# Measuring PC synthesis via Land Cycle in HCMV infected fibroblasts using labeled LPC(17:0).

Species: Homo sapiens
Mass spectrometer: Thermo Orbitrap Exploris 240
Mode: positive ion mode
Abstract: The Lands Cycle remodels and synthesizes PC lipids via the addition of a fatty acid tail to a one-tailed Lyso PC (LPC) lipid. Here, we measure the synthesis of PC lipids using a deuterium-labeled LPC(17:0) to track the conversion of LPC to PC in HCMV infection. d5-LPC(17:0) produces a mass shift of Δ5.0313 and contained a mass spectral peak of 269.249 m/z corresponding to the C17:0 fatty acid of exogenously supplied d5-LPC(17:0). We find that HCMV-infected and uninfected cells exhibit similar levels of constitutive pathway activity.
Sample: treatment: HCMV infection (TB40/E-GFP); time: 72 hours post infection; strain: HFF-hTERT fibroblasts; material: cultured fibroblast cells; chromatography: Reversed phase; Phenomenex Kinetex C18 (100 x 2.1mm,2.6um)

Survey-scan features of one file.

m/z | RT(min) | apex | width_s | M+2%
274.0943 | 2.46 | 1.6e5 | 40 | -
294.2426 | 2.46 | 1.1e5 | 47 | -
214.9176 | 2.47 | 1.1e5 | 75 | -
282.9050 | 2.47 | 1.1e5 | 88 | -
367.2380 | 2.49 | 4.9e5 | 20 | 5
270.2427 | 2.49 | 8.6e4 | 29 | -
484.2543 | 2.51 | 1.8e5 | 23 | -
732.5471 | 2.54 | 1.1e5 | 21 | -
273.0910 | 2.57 | 6.5e5 | 44 | -
291.2318 | 2.57 | 1.1e5 | 31 | -
252.2322 | 2.57 | 1.1e5 | 30 | -
350.8925 | 2.57 | 9.2e4 | 88 | -
211.1692 | 2.58 | 1.3e5 | 32 | -
287.2005 | 2.58 | 9.5e4 | 23 | -
272.1070 | 2.59 | 9.5e4 | 30 | -
516.2434 | 2.66 | 1.4e5 | 52 | -
437.1761 | 2.66 | 9.6e4 | 25 | -
595.2726 | 2.69 | 1.3e5 | 57 | -
389.1117 | 2.80 | 8.5e4 | 25 | -
365.1360 | 2.89 | 1.6e5 | 22 | -
332.3312 | 2.90 | 2.3e5 | 44 | -
237.1849 | 2.90 | 1.7e5 | 30 | -
444.2747 | 2.90 | 1.3e5 | 11 | -
386.1613 | 2.90 | 9.3e4 | 36 | -
345.1850 | 3.04 | 2.8e5 | 41 | -
288.9219 | 3.10 | 1.5e5 | 122 | -
346.1883 | 3.10 | 8.7e4 | 38 | -
259.1540 | 3.20 | 9.4e5 | 25 | -
462.3426 | 3.20 | 6.3e5 | 14 | 3
468.3684 | 3.20 | 2.0e5 | 48 | -
378.2488 | 3.20 | 1.6e5 | 19 | -
200.2009 | 3.20 | 1.4e5 | 38 | -
664.4633 | 3.20 | 1.1e5 | 15 | -
385.2101 | 3.20 | 8.1e4 | 23 | -
315.1955 | 3.21 | 2.4e5 | 34 | -
448.3271 | 3.21 | 1.3e5 | 4 | -
318.3003 | 3.23 | 1.7e5 | 45 | -
363.2278 | 3.23 | 9.1e4 | 23 | -
384.2075 | 3.24 | 5.1e5 | 26 | -
620.4369 | 3.24 | 1.0e5 | 23 | -
399.2507 | 3.26 | 2.8e5 | 27 | -
576.4106 | 3.27 | 8.3e4 | 28 | -
500.2771 | 3.28 | 1.2e5 | 54 | -
609.2883 | 3.40 | 9.4e4 | 34 | -
347.1490 | 3.41 | 9.1e4 | 35 | -
443.2041 | 3.42 | 1.2e5 | 35 | -
604.3329 | 3.43 | 3.1e5 | 39 | -
421.2222 | 3.43 | 1.4e5 | 41 | -
569.2957 | 3.45 | 1.1e5 | 38 | -
282.2791 | 3.47 | 1.0e5 | 65 | -
356.2328 | 3.87 | 9.0e4 | 38 | -
320.2560 | 3.93 | 2.3e5 | 35 | -
427.2203 | 3.94 | 2.7e5 | 22 | -
626.2345 | 3.96 | 8.0e4 | 11 | -
330.3367 | 3.98 | 9.8e5 | 47 | -
494.3241 | 3.98 | 3.3e5 | 40 | -
721.3407 | 3.99 | 1.2e5 | 25 | -
273.0968 | 4.00 | 6.6e5 | 23 | -
490.3373 | 4.00 | 5.5e5 | 16 | -
462.3061 | 4.00 | 3.8e5 | 16 | -
476.3217 | 4.00 | 1.4e5 | 23 | -
716.3852 | 4.00 | 1.2e5 | 21 | -
298.2740 | 4.01 | 6.4e5 | 35 | -
259.1539 | 4.01 | 4.4e5 | 24 | -
399.3946 | 4.01 | 1.5e5 | 18 | -
334.2508 | 4.01 | 1.1e5 | 42 | -
452.2772 | 4.01 | 8.3e4 | 24 | -
217.0343 | 4.02 | 3.6e5 | 23 | -
506.3592 | 4.02 | 1.4e5 | 21 | -
331.3400 | 4.05 | 2.1e5 | 47 | -
405.2384 | 4.07 | 3.5e5 | 23 | -
362.2255 | 4.07 | 2.9e5 | 23 | -
699.3586 | 4.07 | 2.5e5 | 20 | -
269.1383 | 4.07 | 2.2e5 | 22 | -
284.3311 | 4.07 | 1.3e5 | 20 | -
482.3240 | 4.07 | 1.0e5 | 18 | -
274.1002 | 4.07 | 1.0e5 | 21 | -
263.2369 | 4.08 | 2.9e5 | 37 | -
441.1885 | 4.08 | 2.7e5 | 19 | -
827.4401 | 4.08 | 2.7e5 | 16 | -
491.3409 | 4.08 | 1.7e5 | 12 | -
463.3096 | 4.08 | 9.9e4 | 16 | -
286.3104 | 4.08 | 9.1e4 | 19 | -
213.0757 | 4.10 | 3.1e5 | 22 | -
245.2264 | 4.10 | 1.0e5 | 19 | -
539.2826 | 4.13 | 1.1e5 | 18 | -
505.3564 | 4.14 | 7.6e5 | 21 | -
517.3005 | 4.14 | 1.6e5 | 20 | -
546.3272 | 4.14 | 1.2e5 | 18 | -
447.2701 | 4.14 | 9.1e4 | 21 | -
502.3370 | 4.14 | 8.4e4 | 21 | -
549.2781 | 4.18 | 1.3e5 | 21 | -
345.2272 | 4.18 | 8.8e4 | 20 | -
570.2906 | 4.18 | 8.8e4 | 8 | -
529.3005 | 4.22 | 9.8e4 | 16 | -
435.1178 | 4.23 | 5.0e5 | 23 | -
402.3579 | 4.23 | 2.5e5 | 27 | -
356.3523 | 4.23 | 1.7e5 | 21 | -
437.1146 | 4.23 | 1.7e5 | 22 | -
551.2824 | 4.23 | 1.1e5 | 12 | -
568.3396 | 4.23 | 1.1e5 | 20 | -
526.2928 | 4.24 | 1.2e6 | 26 | -
548.2748 | 4.24 | 4.4e5 | 24 | -
510.2565 | 4.24 | 1.9e5 | 23 | -
544.3396 | 4.25 | 3.6e5 | 20 | 9
525.2781 | 4.25 | 2.2e5 | 20 | -
570.2566 | 4.25 | 1.6e5 | 27 | -
520.3398 | 4.25 | 1.4e5 | 20 | -
361.2738 | 4.26 | 4.7e5 | 25 | -
608.2272 | 4.26 | 9.4e4 | 20 | -
385.2738 | 4.27 | 3.3e5 | 24 | -
546.2567 | 4.27 | 3.0e5 | 28 | -
413.3456 | 4.27 | 8.7e4 | 16 | -
491.2963 | 4.28 | 1.5e5 | 23 | -
332.2351 | 4.28 | 9.3e4 | 19 | -
520.3949 | 4.28 | 8.5e4 | 7 | -
527.2962 | 4.29 | 3.6e5 | 25 | -
524.2747 | 4.31 | 7.0e5 | 25 | -
412.3422 | 4.31 | 2.9e5 | 21 | -
372.1594 | 4.32 | 1.3e5 | 13 | -
504.2990 | 4.32 | 8.7e4 | 25 | -
478.2928 | 4.32 | 8.1e4 | 20 | -
467.2962 | 4.33 | 2.0e5 | 22 | -
390.3578 | 4.33 | 1.2e5 | 16 | -
513.3710 | 4.34 | 6.6e5 | 20 | 6
490.2929 | 4.34 | 5.3e5 | 23 | -
512.2751 | 4.34 | 2.5e5 | 23 | -
321.2400 | 4.34 | 1.4e5 | 38 | -
311.1794 | 4.35 | 2.8e5 | 17 | -
341.3050 | 4.35 | 1.3e5 | 21 | -
436.1213 | 4.35 | 1.2e5 | 16 | -
466.2928 | 4.36 | 7.2e5 | 24 | -
325.2737 | 4.36 | 2.9e5 | 22 | -
313.2737 | 4.36 | 2.5e5 | 23 | -
360.3625 | 4.36 | 1.9e5 | 18 | -
688.4267 | 4.36 | 1.9e5 | 5 | -
349.2737 | 4.36 | 1.5e5 | 23 | -
323.2557 | 4.36 | 1.2e5 | 23 | -
488.2747 | 4.37 | 3.5e5 | 24 | -
400.3423 | 4.37 | 1.6e5 | 21 | -
534.2567 | 4.37 | 1.1e5 | 18 | -
299.2580 | 4.37 | 1.0e5 | 28 | -
265.2526 | 4.39 | 1.4e5 | 24 | -
388.2929 | 4.39 | 8.9e4 | 20 | -
253.2526 | 4.39 | 8.8e4 | 16 | -
337.1563 | 4.42 | 9.0e4 | 14 | -
600.4678 | 4.42 | 8.8e4 | 13 | -
554.2878 | 4.43 | 1.4e5 | 18 | -
416.2946 | 4.43 | 1.3e5 | 10 | -
569.3093 | 4.43 | 8.9e4 | 12 | -
481.2068 | 4.44 | 3.9e5 | 18 | -
249.0030 | 4.44 | 1.1e5 | 23 | -
548.3345 | 4.44 | 1.0e5 | 19 | -
667.3084 | 4.44 | 9.6e4 | 13 | -
223.0237 | 4.44 | 8.1e4 | 25 | -
673.3170 | 4.45 | 6.5e5 | 21 | 12
347.3350 | 4.45 | 4.3e5 | 18 | -
611.3426 | 4.45 | 3.6e5 | 26 | -
716.4579 | 4.45 | 2.9e5 | 9 | -
530.2878 | 4.45 | 2.6e5 | 17 | -
221.0081 | 4.45 | 1.9e5 | 21 | -
273.0910 | 4.45 | 1.5e5 | 15 | -
732.4798 | 4.45 | 1.4e5 | 9 | -
572.3347 | 4.45 | 1.4e5 | 19 | -
632.3633 | 4.45 | 1.4e5 | 14 | -
735.2876 | 4.45 | 1.3e5 | 11 | -
556.4419 | 4.45 | 1.1e5 | 16 | -
570.3554 | 4.45 | 1.1e5 | 16 | -
353.3527 | 4.45 | 1.0e5 | 15 | -
536.3347 | 4.45 | 9.6e4 | 18 | -
528.3087 | 4.46 | 8.8e5 | 18 | -
550.2907 | 4.46 | 3.3e5 | 18 | -
425.1443 | 4.46 | 2.4e5 | 23 | -
502.3526 | 4.46 | 1.4e5 | 14 | -
741.3044 | 4.46 | 1.2e5 | 10 | -
549.4160 | 4.46 | 1.0e5 | 5 | -
625.3638 | 4.46 | 9.9e4 | 8 | -
419.2414 | 4.46 | 8.7e4 | 15 | -
387.2895 | 4.47 | 2.7e5 | 17 | -
369.0816 | 4.47 | 9.0e4 | 17 | -
572.2726 | 4.48 | 1.2e5 | 14 | -
552.2696 | 4.49 | 1.1e5 | 13 | -
551.2942 | 4.50 | 1.2e5 | 11 | -
468.3894 | 4.50 | 1.1e5 | 13 | -
424.3633 | 4.51 | 1.2e5 | 11 | -
494.2877 | 4.52 | 8.8e4 | 13 | -
454.2928 | 4.52 | 8.7e4 | 15 | -
660.3591 | 4.53 | 4.3e5 | 9 | -
546.3555 | 4.53 | 3.4e5 | 16 | -
325.2349 | 4.53 | 3.2e5 | 13 | -
744.4530 | 4.53 | 1.7e5 | 9 | -
512.4156 | 4.53 | 1.4e5 | 14 | -
896.4638 | 4.53 | 1.0e5 | 8 | -
427.3613 | 4.53 | 8.5e4 | 15 | -
665.3145 | 4.54 | 1.7e5 | 11 | -
648.4228 | 4.54 | 1.6e5 | 16 | -
612.3459 | 4.54 | 1.4e5 | 15 | -
431.3843 | 4.54 | 1.1e5 | 11 | -
524.4307 | 4.56 | 1.1e5 | 16 | -
610.2426 | 4.56 | 9.7e4 | 6 | -
285.2424 | 4.57 | 2.6e5 | 15 | -
403.3976 | 4.57 | 1.6e5 | 13 | -
643.3316 | 4.57 | 1.5e5 | 7 | -
556.3028 | 4.57 | 1.1e5 | 14 | -
344.2149 | 4.58 | 1.0e6 | 11 | -
270.1416 | 4.58 | 3.7e5 | 11 | -
505.3119 | 4.58 | 3.7e5 | 14 | -
426.3578 | 4.58 | 2.7e5 | 15 | -
608.3923 | 4.58 | 1.9e5 | 14 | -
281.2475 | 4.58 | 1.3e5 | 27 | -
381.3478 | 4.58 | 1.1e5 | 8 | -
594.3767 | 4.58 | 8.8e4 | 16 | -
363.3105 | 4.58 | 8.1e4 | 13 | -
527.3866 | 4.59 | 6.8e5 | 18 | -
363.2894 | 4.59 | 4.6e5 | 13 | -
340.2927 | 4.59 | 1.8e5 | 13 | -
661.3622 | 4.59 | 1.6e5 | 9 | -
438.3790 | 4.59 | 1.3e5 | 21 | -
351.2895 | 4.59 | 9.8e4 | 11 | -
666.3172 | 4.59 | 9.3e4 | 9 | -
578.9381 | 4.59 | 8.4e4 | 8 | -
547.3587 | 4.61 | 1.2e5 | 14 | -
394.3529 | 4.61 | 1.0e5 | 8 | -
416.3010 | 4.61 | 9.8e4 | 8 | -
326.3054 | 4.61 | 9.7e4 | 9 | -
213.0757 | 4.62 | 1.0e6 | 9 | -
402.3942 | 4.62 | 6.3e5 | 13 | -
430.3163 | 4.62 | 4.5e5 | 9 | -
481.3119 | 4.62 | 4.3e5 | 14 | -
402.2851 | 4.62 | 3.5e5 | 8 | -
501.3710 | 4.62 | 2.6e5 | 13 | -
336.3262 | 4.62 | 2.3e5 | 15 | -
707.3976 | 4.62 | 2.3e5 | 8 | -
333.3000 | 4.62 | 1.5e5 | 16 | -
308.2948 | 4.62 | 1.2e5 | 13 | -
570.4574 | 4.62 | 1.1e5 | 33 | -
518.2552 | 4.62 | 9.0e4 | 8 | -
442.3164 | 4.62 | 8.6e4 | 11 | -
286.3105 | 4.62 | 8.4e4 | 12 | -
402.3754 | 4.63 | 1.5e5 | 13 | -
601.3346 | 4.63 | 1.1e5 | 13 | -
364.2928 | 4.63 | 1.1e5 | 13 | -
528.3901 | 4.64 | 2.2e5 | 17 | -
524.3348 | 4.64 | 1.9e5 | 14 | -
339.2894 | 4.65 | 7.3e5 | 14 | -
492.3087 | 4.65 | 1.6e5 | 15 | -
586.2428 | 4.65 | 1.1e5 | 14 | -
213.0369 | 4.66 | 1.8e5 | 12 | -
251.0468 | 4.66 | 8.8e4 | 14 | -
381.1674 | 4.67 | 1.8e5 | 13 | -
524.3613 | 4.69 | 1.5e5 | 16 | -
319.2842 | 4.69 | 1.5e5 | 11 | -
372.3473 | 4.69 | 1.3e5 | 30 | -
592.2599 | 4.69 | 9.6e4 | 12 | -
623.3168 | 4.70 | 1.1e5 | 12 | -
303.2319 | 4.71 | 8.5e5 | 12 | -
241.0682 | 4.71 | 4.0e5 | 13 | -
583.3241 | 4.71 | 2.0e5 | 12 | -
315.3450 | 4.71 | 1.3e5 | 9 | -
620.3923 | 4.71 | 1.1e5 | 17 | -
414.3578 | 4.72 | 1.1e6 | 13 | 4
550.3504 | 4.72 | 3.4e5 | 11 | -
730.4010 | 4.72 | 1.2e5 | 10 | -
275.2580 | 4.73 | 5.0e5 | 11 | -
352.3211 | 4.73 | 1.3e5 | 11 | -
532.3035 | 4.73 | 1.2e5 | 11 | -
574.3502 | 4.73 | 8.5e4 | 11 | -
586.4522 | 4.73 | 8.2e4 | 20 | -
404.3524 | 4.73 | 8.1e4 | 9 | -
281.1383 | 4.74 | 2.2e5 | 9 | -
304.2351 | 4.74 | 1.9e5 | 12 | -
297.0909 | 4.74 | 1.9e5 | 13 | -
257.2264 | 4.74 | 1.8e5 | 8 | -
309.2059 | 4.74 | 8.2e4 | 14 | -
554.3243 | 4.74 | 8.0e4 | 11 | -
674.3388 | 4.75 | 9.7e5 | 8 | -
679.2939 | 4.75 | 2.3e5 | 8 | -
312.3625 | 4.75 | 1.6e5 | 12 | -
551.3537 | 4.75 | 1.0e5 | 11 | -
530.3240 | 4.76 | 4.7e5 | 11 | -
371.1013 | 4.76 | 2.1e5 | 23 | -
455.2381 | 4.76 | 2.0e5 | 9 | -
253.2139 | 4.76 | 1.1e5 | 11 | -
338.2044 | 4.76 | 1.0e5 | 9 | -
433.2560 | 4.77 | 6.6e5 | 9 | -
519.3270 | 4.77 | 1.5e5 | 12 | -
314.3417 | 4.78 | 4.9e5 | 11 | -
552.3060 | 4.78 | 1.8e5 | 13 | -
657.3120 | 4.78 | 1.6e5 | 9 | -
634.4077 | 4.78 | 1.3e5 | 18 | -
443.1546 | 4.78 | 1.1e5 | 12 | -
513.3977 | 4.78 | 8.4e4 | 13 | -
716.4581 | 4.79 | 5.4e5 | 9 | 14
337.2010 | 4.79 | 5.0e5 | 11 | -
758.4323 | 4.79 | 3.6e5 | 8 | -
508.3037 | 4.79 | 1.9e5 | 11 | -
269.2475 | 4.79 | 1.8e5 | 11 | -
367.2843 | 4.79 | 1.2e5 | 9 | -
667.3086 | 4.79 | 1.2e5 | 9 | -
482.4051 | 4.79 | 1.1e5 | 20 | -
744.4170 | 4.79 | 9.7e4 | 7 | -
572.3710 | 4.79 | 8.7e4 | 5 | -
499.2174 | 4.80 | 6.3e5 | 11 | -
430.3891 | 4.80 | 5.2e5 | 11 | -
377.3052 | 4.80 | 2.2e5 | 10 | -
702.4422 | 4.80 | 1.5e5 | 5 | -
285.2212 | 4.80 | 1.5e5 | 12 | -
728.4578 | 4.80 | 1.4e5 | 8 | -
741.3047 | 4.80 | 1.2e5 | 14 | -
448.2692 | 4.80 | 8.2e4 | 5 | -
489.1284 | 4.82 | 1.0e6 | 9 | 27
451.2667 | 4.82 | 4.3e5 | 9 | -
313.0190 | 4.82 | 3.2e5 | 6 | -
688.4270 | 4.82 | 3.1e5 | 11 | -
512.3945 | 4.82 | 2.9e5 | 11 | -
369.0817 | 4.82 | 2.3e5 | 6 | -
425.1443 | 4.82 | 2.0e5 | 9 | -
644.3644 | 4.82 | 1.6e5 | 9 | -
389.3053 | 4.82 | 1.6e5 | 12 | -
636.4240 | 4.82 | 1.6e5 | 12 | -
548.3710 | 4.82 | 1.4e5 | 12 | -
735.2878 | 4.82 | 1.0e5 | 13 | -
219.2107 | 4.82 | 9.6e4 | 13 | -
411.2741 | 4.83 | 7.8e5 | 9 | -
518.3238 | 4.83 | 7.0e5 | 10 | -
540.3059 | 4.83 | 2.9e5 | 9 | -
506.3244 | 4.83 | 2.3e5 | 10 | -
713.3057 | 4.83 | 1.6e5 | 10 | -
370.3145 | 4.83 | 1.6e5 | 9 | -
498.3791 | 4.83 | 1.5e5 | 8 | -
526.4314 | 4.83 | 1.4e5 | 26 | -
400.3786 | 4.83 | 1.4e5 | 10 | -
562.2882 | 4.83 | 1.2e5 | 11 | -
289.2526 | 4.83 | 1.1e5 | 12 | -
350.3264 | 4.83 | 9.3e4 | 11 | -
355.0700 | 4.84 | 1.8e5 | 21 | -
312.2897 | 4.84 | 1.6e5 | 9 | -
235.1329 | 4.84 | 9.9e4 | 11 | -
365.3052 | 4.84 | 8.6e4 | 12 | -
301.2162 | 4.84 | 8.4e4 | 16 | -
497.3753 | 4.85 | 2.7e5 | 10 | -
613.4235 | 4.85 | 1.2e5 | 12 | -
473.2486 | 4.85 | 9.5e4 | 8 | -
350.2777 | 4.85 | 9.4e4 | 8 | -
663.3347 | 4.85 | 8.7e4 | 7 | -
355.2820 | 4.86 | 3.1e5 | 11 | -
622.4081 | 4.86 | 1.4e5 | 9 | -
369.3112 | 4.87 | 5.8e5 | 9 | -
605.3566 | 4.87 | 3.4e5 | 11 | -
662.4394 | 4.87 | 2.9e5 | 14 | -
280.2634 | 4.87 | 2.6e5 | 12 | -
530.4047 | 4.87 | 2.0e5 | 8 | -
368.3272 | 4.87 | 1.8e5 | 9 | -
541.3834 | 4.87 | 1.5e5 | 13 | -
658.3799 | 4.87 | 1.5e5 | 6 | -
666.4337 | 4.87 | 1.4e5 | 9 | -
676.3532 | 4.87 | 1.4e5 | 9 | -
641.3531 | 4.87 | 1.2e5 | 6 | -
627.4388 | 4.87 | 1.1e5 | 9 | -
507.3273 | 4.87 | 9.6e4 | 7 | -
438.2977 | 4.87 | 8.7e4 | 9 | -
494.3816 | 4.87 | 8.4e4 | 19 | -
494.3243 | 4.88 | 4.5e5 | 10 | -
468.3087 | 4.88 | 3.1e5 | 9 | -
599.3395 | 4.88 | 2.9e5 | 10 | -
473.3398 | 4.88 | 1.3e5 | 9 | -
339.2507 | 4.88 | 1.2e5 | 9 | -
536.3612 | 4.88 | 9.4e4 | 8 | -
512.2726 | 4.88 | 9.2e4 | 8 | -
760.4462 | 4.88 | 8.5e4 | 11 | -
742.4739 | 4.88 | 8.2e4 | 6 | -
698.4602 | 4.89 | 1.1e5 | 8 | -
537.1654 | 4.89 | 8.9e4 | 19 | -
665.5002 | 4.89 | 8.7e4 | 6 | -
516.3065 | 4.90 | 2.4e5 | 11 | -
642.3469 | 4.90 | 9.0e4 | 6 | -
533.0779 | 4.91 | 2.6e5 | 9 | -
560.4155 | 4.91 | 2.4e5 | 8 | -
284.2664 | 4.91 | 1.6e5 | 9 | -
237.2213 | 4.91 | 1.4e5 | 16 | -
495.3274 | 4.91 | 1.4e5 | 11 | -
476.3217 | 4.91 | 9.0e4 | 5 | -
688.1996 | 4.91 | 8.1e4 | 16 | -
344.3159 | 4.92 | 9.6e5 | 11 | -
459.2951 | 4.92 | 5.0e5 | 8 | -
481.2775 | 4.92 | 2.1e5 | 6 | -
490.2907 | 4.92 | 1.6e5 | 11 | -
385.2221 | 4.92 | 1.5e5 | 8 | -
621.3210 | 4.92 | 1.4e5 | 10 | -
381.3475 | 4.92 | 1.2e5 | 6 | -
673.3428 | 4.92 | 9.6e4 | 9 | -
422.2170 | 4.92 | 8.5e4 | 7 | -
735.3142 | 4.92 | 8.4e4 | 9 | -
622.3464 | 4.92 | 8.1e4 | 10 | -
650.4391 | 4.93 | 6.7e5 | 11 | -
418.3891 | 4.93 | 4.6e5 | 9 | -
353.3051 | 4.93 | 1.9e5 | 10 | -
538.2883 | 4.93 | 1.1e5 | 9 | -
595.3270 | 4.93 | 8.1e4 | 11 | -
726.4425 | 4.93 | 8.0e4 | 7 | -
